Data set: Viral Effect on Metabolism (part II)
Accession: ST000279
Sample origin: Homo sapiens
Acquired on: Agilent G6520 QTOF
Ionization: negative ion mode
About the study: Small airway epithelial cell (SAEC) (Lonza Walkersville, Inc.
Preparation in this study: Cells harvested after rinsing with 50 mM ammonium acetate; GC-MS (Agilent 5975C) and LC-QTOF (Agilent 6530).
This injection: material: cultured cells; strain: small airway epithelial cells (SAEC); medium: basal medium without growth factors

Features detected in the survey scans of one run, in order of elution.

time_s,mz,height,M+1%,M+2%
2009,448.264,1.2e3,-,-
2009,326.021,9.8e2,-,-
2013,258.923,1.2e3,-,-
2014,262.074,1.5e3,-,-
2014,119.136,1.3e3,-,-
2015,174.959,1.2e3,-,-
2016,263.043,2.2e3,-,-
2016,194.987,1.2e3,-,-
2016,125.007,1.0e3,-,-
2018,271.020,1.5e3,-,-
2019,312.988,1.5e3,-,-
2020,882.996,2.6e3,-,-
2020,311.166,2.2e3,-,-
2020,339.199,1.5e3,-,-
2020,336.327,1.3e3,-,-
2020,242.176,1.3e3,-,-
2020,262.071,1.3e3,-,-
2020,727.991,1.3e3,-,-
2020,255.378,1.3e3,-,-
2020,137.027,1.2e3,-,-
2020,279.233,1.2e3,-,-
2020,1083.988,1.0e3,-,-
2020,265.029,9.8e2,-,-
2020,254.222,9.6e2,-,-
2020,257.238,9.6e2,-,-
2021,325.183,2.3e3,-,-
2021,269.245,1.8e3,-,-
2021,183.007,1.7e3,-,-
2021,285.263,1.0e3,-,-
2021,706.991,9.9e2,-,-
2021,195.036,9.9e2,-,-
2021,419.240,9.6e2,-,-
2022,174.956,1.4e3,-,-
2022,344.988,1.3e3,-,-
2022,291.105,1.2e3,-,-
2023,194.985,1.2e3,-,-
2023,287.102,9.9e2,-,-
2024,366.052,9.9e2,-,-
2026,480.970,1.4e3,-,-
2026,237.092,1.1e3,-,-
